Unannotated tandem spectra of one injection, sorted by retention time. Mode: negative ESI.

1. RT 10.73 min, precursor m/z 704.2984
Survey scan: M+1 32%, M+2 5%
312.2923 / 2
641.5714 / 16
642.5751 / 100
643.5750 / 42
644.5771 / 12
645.5720 / 2

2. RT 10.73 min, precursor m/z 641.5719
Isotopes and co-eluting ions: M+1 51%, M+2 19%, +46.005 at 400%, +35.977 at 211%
161.0994 / 6
641.5701 / 100

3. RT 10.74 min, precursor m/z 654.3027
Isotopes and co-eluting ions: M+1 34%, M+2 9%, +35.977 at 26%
112.9861 / 19
118.9916 / 66
126.9064 / 6
161.0225 / 7
162.9824 / 100
195.0228 / 6
312.2910 / 43
313.2918 / 8
342.0046 / 5

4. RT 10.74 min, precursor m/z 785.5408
126.9046 / 6
141.0165 / 15
253.0937 / 7
253.2169 / 100
254.2194 / 9
489.3088 / 23
490.3057 / 6
531.3589 / 8
531.3755 / 12
532.3692 / 7
699.5644 / 5
725.5242 / 12
726.5274 / 8
769.6427 / 7

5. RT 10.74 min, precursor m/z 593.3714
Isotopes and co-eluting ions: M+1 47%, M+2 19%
161.0996 / 38
162.1018 / 8
531.3704 / 6
533.3525 / 100
534.3572 / 34
535.3552 / 16

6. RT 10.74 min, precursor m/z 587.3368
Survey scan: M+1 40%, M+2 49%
112.9864 / 42
255.2310 / 18
256.1122 / 12
533.3504 / 100
534.3552 / 31
535.3512 / 16

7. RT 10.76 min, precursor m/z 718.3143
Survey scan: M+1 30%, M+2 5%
312.2913 / 100
313.2943 / 22
680.6259 / 3
716.5956 / 3

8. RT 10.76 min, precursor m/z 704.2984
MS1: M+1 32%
126.9048 / 2
312.2909 / 6
641.5725 / 17
642.5753 / 100
643.5757 / 43
644.5743 / 16
645.5789 / 4

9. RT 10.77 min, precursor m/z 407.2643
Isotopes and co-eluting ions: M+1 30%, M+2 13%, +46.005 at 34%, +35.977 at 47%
389.2547 / 100
389.5140 / 19
390.2582 / 22
407.2625 / 26

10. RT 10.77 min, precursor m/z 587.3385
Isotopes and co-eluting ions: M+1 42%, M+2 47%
112.9850 / 51
255.2296 / 73
533.3531 / 100
534.3536 / 71
535.3514 / 51
535.3698 / 27

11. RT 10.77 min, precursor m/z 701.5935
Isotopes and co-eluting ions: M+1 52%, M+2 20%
641.5722 / 100
642.5750 / 48
643.5771 / 14

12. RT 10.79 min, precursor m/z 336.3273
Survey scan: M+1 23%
336.3275 / 100

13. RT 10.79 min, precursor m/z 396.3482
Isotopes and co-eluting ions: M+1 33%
336.3293 / 100

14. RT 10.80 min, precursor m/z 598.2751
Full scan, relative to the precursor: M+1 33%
126.9052 / 9
282.9743 / 12
532.3764 / 8
533.3529 / 100
534.3563 / 45
535.3337 / 11
535.3566 / 21
536.3493 / 9
537.3469 / 8
578.2648 / 8

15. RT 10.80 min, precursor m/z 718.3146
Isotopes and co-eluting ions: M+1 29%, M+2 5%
312.2907 / 100
313.2947 / 16
314.3001 / 3
578.2695 / 3
680.6168 / 3
716.5965 / 5

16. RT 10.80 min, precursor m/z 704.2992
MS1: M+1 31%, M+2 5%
312.2927 / 7
313.2956 / 3
641.5742 / 14
642.5747 / 100
643.5753 / 46
644.5749 / 11
645.5789 / 4

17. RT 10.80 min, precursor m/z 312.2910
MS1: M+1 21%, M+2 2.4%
126.9057 / 17
264.2693 / 37
265.2696 / 16
265.2760 / 11
267.2253 / 15
274.8812 / 15
312.2928 / 100

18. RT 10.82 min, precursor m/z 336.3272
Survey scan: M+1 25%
195.5835 / 9
336.3268 / 100

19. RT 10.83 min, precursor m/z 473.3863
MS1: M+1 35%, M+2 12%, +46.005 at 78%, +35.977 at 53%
219.0867 / 10
220.0856 / 2
387.2767 / 6
457.3533 / 17
473.3851 / 100

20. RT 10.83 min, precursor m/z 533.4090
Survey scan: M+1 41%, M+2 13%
219.0879 / 2
473.3852 / 100
474.3878 / 36
475.3869 / 7

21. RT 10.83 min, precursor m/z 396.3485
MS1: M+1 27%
336.3305 / 100

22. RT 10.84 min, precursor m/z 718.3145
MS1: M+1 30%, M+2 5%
312.2910 / 100
313.2939 / 19
578.2680 / 3
598.2746 / 2
680.6201 / 4
716.5947 / 5

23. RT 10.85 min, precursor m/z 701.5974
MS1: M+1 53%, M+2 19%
641.5728 / 100
642.5748 / 55
643.5768 / 12

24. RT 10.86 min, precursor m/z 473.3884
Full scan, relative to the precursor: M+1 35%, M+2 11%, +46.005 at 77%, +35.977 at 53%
219.0892 / 7
220.0983 / 4
387.2756 / 7
388.2692 / 4
457.3540 / 6
458.3582 / 5
473.3864 / 100

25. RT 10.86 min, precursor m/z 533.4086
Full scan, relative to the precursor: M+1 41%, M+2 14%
219.0887 / 2
473.3849 / 100
474.3875 / 36
475.3831 / 8

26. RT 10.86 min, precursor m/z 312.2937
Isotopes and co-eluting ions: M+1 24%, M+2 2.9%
221.0680 / 30
265.2759 / 42
312.2906 / 100

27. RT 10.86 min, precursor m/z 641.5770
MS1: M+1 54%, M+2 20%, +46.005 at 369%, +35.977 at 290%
161.0997 / 11
312.2930 / 5
387.2744 / 5
641.5726 / 100

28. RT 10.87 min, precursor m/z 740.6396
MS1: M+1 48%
126.9020 / 4
637.2198 / 4
677.4474 / 5
678.4376 / 4
678.4522 / 5
679.4480 / 6
680.6164 / 100
681.6224 / 55
682.6309 / 15
696.6174 / 6

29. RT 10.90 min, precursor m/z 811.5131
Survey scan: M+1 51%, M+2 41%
126.9057 / 74
171.0982 / 13
255.2340 / 24
811.5123 / 100

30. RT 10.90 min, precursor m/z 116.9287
100.9261 / 49
116.9286 / 100

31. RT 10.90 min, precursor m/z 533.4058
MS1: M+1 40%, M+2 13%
473.3854 / 100
474.3872 / 37
475.3842 / 8

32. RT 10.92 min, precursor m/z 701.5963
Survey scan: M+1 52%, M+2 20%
641.5734 / 100
642.5753 / 48
643.5755 / 12

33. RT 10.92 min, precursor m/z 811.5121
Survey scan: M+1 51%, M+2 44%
126.9045 / 26
811.5131 / 100

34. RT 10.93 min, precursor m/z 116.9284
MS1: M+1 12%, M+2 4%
100.9265 / 55
116.9283 / 100

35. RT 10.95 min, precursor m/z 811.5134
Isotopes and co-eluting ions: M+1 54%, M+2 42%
126.9043 / 65
241.2196 / 17
811.5132 / 100

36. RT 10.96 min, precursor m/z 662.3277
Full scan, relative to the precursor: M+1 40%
363.1861 / 31
364.1834 / 18
531.3734 / 41
532.3760 / 20
601.4518 / 41
602.4608 / 9
617.4821 / 100
618.4835 / 22

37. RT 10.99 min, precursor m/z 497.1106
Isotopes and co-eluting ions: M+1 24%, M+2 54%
126.9059 / 26
255.2283 / 22
363.1838 / 91
364.1856 / 100
365.1865 / 37
433.2630 / 89
434.2642 / 68
435.2633 / 27
497.1047 / 30

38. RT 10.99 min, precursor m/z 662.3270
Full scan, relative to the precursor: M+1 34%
363.1831 / 50
364.1854 / 27
531.3705 / 59
532.0984 / 14
601.4480 / 51
617.4804 / 100
618.4861 / 53

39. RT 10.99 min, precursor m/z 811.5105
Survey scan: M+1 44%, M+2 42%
126.9061 / 100
277.2192 / 24
559.3992 / 20
811.5138 / 96

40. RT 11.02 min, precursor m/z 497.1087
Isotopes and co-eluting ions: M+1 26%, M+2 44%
363.1848 / 100
364.1891 / 34
365.1815 / 39
433.2639 / 53
434.2660 / 43
435.2630 / 16

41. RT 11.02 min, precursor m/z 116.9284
100.9282 / 38
116.9286 / 100

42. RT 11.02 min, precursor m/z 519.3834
126.9052 / 4
161.0967 / 4
473.3565 / 5
473.3856 / 100
474.3884 / 33

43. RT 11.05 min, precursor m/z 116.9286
100.9259 / 90
116.9290 / 100

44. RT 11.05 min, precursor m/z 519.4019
126.9035 / 5
425.3663 / 4
457.3568 / 6
473.3846 / 100
474.3891 / 51
475.3883 / 6

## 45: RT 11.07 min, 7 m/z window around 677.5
126.9054 / 6
214.8353 / 2
216.8337 / 7
617.4760 / 1
677.4525 / 5
677.5497 / 100
678.4643 / 1
678.5522 / 50
679.4435 / 3
679.5494 / 65
680.5489 / 15
680.6179 / 8
681.5499 / 2
1092.5758 / 2

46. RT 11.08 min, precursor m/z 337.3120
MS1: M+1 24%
241.2179 / 30
337.3121 / 100

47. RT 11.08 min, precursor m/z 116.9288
100.9257 / 37
116.9291 / 100

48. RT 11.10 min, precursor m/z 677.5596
126.9055 / 98
170.8442 / 36
200.8398 / 41
214.8374 / 100
216.8341 / 91
617.4755 / 32
618.4794 / 31
677.5533 / 50

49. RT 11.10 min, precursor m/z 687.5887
312.2922 / 2
641.5720 / 100
642.5729 / 54
643.5488 / 4
643.5751 / 12
671.2888 / 2

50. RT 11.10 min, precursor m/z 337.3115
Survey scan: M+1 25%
241.2197 / 20
337.3105 / 100

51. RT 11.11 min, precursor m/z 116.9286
100.9260 / 100
116.9284 / 99

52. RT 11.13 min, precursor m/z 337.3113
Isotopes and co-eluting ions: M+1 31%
337.3121 / 100

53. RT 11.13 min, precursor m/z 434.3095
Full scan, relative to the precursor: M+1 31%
312.2899 / 76
337.3127 / 100
397.1523 / 78

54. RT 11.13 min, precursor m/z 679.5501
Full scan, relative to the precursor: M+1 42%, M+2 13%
126.9045 / 100
126.9163 / 14
216.8343 / 20
218.8316 / 12
677.4431 / 13
677.5534 / 11

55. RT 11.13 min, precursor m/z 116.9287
100.9255 / 23
116.9282 / 100

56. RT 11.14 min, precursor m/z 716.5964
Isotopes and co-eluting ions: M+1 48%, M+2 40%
241.2165 / 6
255.2332 / 6
312.2921 / 79
319.1912 / 5
578.2652 / 5
654.6072 / 9
655.6040 / 10
680.6215 / 60
681.6224 / 33
716.5977 / 100

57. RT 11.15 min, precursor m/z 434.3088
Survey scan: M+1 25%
139.0209 / 51
255.2284 / 53
312.2888 / 52
337.3133 / 100

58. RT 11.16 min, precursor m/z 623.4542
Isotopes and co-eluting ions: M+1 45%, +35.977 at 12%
171.1373 / 47
179.0375 / 29
243.1620 / 29
255.1597 / 31
265.1796 / 38
309.1725 / 100
319.1906 / 29
363.1859 / 72
367.2843 / 39
368.2849 / 31
493.3151 / 64
494.3233 / 33
623.4582 / 100

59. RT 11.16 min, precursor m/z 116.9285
100.9246 / 39
116.9284 / 100

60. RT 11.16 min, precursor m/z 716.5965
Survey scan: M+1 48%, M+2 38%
126.9054 / 10
312.2902 / 88
313.2837 / 5
623.4530 / 5
654.6004 / 7
655.5399 / 6
655.5862 / 5
670.6008 / 8
680.6210 / 44
681.6196 / 30
682.6257 / 6
700.5698 / 5
716.5965 / 100

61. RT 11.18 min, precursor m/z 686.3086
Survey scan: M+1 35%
282.2510 / 3
312.2922 / 4
357.2820 / 5
529.0975 / 5
641.5743 / 100
642.5737 / 29

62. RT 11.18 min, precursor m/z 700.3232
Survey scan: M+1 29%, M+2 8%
312.2899 / 3
641.5721 / 100
642.5751 / 32
643.5791 / 2

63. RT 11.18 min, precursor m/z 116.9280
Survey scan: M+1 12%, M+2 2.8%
100.9266 / 24
116.9289 / 100

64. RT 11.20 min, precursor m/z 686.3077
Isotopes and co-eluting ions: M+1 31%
126.9073 / 3
641.5719 / 100
642.5764 / 25

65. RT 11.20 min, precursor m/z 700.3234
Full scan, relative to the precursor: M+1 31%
312.2905 / 7
641.5728 / 100
642.5753 / 26
643.5746 / 2

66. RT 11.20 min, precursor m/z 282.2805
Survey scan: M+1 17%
281.2537 / 100
282.2524 / 64
282.2879 / 57

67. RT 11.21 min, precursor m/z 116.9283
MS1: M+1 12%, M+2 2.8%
100.9262 / 44
116.9286 / 100

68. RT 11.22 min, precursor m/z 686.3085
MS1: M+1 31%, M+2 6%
312.2901 / 9
534.3400 / 3
641.5728 / 100
642.0657 / 3
642.4587 / 3
642.5472 / 5
642.5742 / 34

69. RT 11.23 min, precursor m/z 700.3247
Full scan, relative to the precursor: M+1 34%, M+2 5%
312.2905 / 8
641.5722 / 100
642.5754 / 35
643.5759 / 3

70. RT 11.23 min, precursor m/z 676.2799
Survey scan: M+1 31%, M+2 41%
126.9075 / 84
617.4756 / 100
632.4484 / 77

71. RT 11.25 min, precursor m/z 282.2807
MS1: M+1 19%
100.2791 / 85
282.2776 / 100

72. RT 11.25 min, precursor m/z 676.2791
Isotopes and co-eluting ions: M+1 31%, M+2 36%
126.9046 / 98
617.4797 / 100

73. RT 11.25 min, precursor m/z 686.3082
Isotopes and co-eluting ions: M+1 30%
312.2904 / 9
329.2872 / 5
357.2848 / 3
534.3578 / 3
641.5723 / 100
642.5743 / 31
643.5556 / 3

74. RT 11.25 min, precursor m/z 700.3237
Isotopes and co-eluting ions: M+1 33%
312.2925 / 11
313.2931 / 2
496.2798 / 2
641.5728 / 100
642.5753 / 27

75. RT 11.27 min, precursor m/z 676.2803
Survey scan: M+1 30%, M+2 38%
126.9046 / 100
617.4783 / 55

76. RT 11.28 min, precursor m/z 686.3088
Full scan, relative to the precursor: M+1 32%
126.9051 / 7
312.2832 / 8
312.2918 / 10
476.2718 / 5
625.5457 / 3
641.5716 / 100
642.5764 / 34

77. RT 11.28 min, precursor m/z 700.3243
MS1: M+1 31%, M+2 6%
312.2919 / 13
313.2919 / 3
476.2759 / 5
516.2888 / 2
641.5734 / 100
642.5750 / 28

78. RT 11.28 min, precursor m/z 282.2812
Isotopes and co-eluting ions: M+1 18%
282.2823 / 100

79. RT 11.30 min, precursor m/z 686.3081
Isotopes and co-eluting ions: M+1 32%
264.9881 / 5
312.2923 / 6
533.3539 / 4
641.5738 / 100
642.5737 / 29
643.5739 / 4

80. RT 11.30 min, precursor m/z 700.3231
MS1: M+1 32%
312.2907 / 13
313.2911 / 3
476.2758 / 3
496.2815 / 3
641.5729 / 100
642.5765 / 29
643.5742 / 2

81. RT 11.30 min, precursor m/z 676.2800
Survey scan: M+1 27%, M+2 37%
126.9064 / 100

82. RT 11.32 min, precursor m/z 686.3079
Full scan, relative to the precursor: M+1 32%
297.7824 / 3
305.0019 / 3
312.2887 / 11
452.2773 / 3
641.5720 / 100
642.5759 / 35
643.5829 / 3

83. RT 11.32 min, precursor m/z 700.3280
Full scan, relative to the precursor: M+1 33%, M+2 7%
312.2916 / 11
641.5729 / 100
642.5757 / 29

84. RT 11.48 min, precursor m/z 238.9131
152.9699 / 28
218.9048 / 59
221.0678 / 100

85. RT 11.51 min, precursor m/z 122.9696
122.9686 / 100

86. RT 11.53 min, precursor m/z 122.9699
122.9691 / 100

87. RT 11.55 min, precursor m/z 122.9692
122.9700 / 100

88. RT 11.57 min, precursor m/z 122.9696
122.9699 / 100

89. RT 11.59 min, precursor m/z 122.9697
122.9696 / 100

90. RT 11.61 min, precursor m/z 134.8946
134.8950 / 100

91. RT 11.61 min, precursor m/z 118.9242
100.9265 / 43
118.9244 / 100

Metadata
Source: Asparagopsis taxiformis
MS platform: Bruker timsTOF
Time: Fall
Sampling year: 2021
Material: gametophyte thalli
Run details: site: Shikmona; chromatography: Reversed phase; Phenomenex Kinetex C18 (50 x 2.1mm,1.7um)
Project: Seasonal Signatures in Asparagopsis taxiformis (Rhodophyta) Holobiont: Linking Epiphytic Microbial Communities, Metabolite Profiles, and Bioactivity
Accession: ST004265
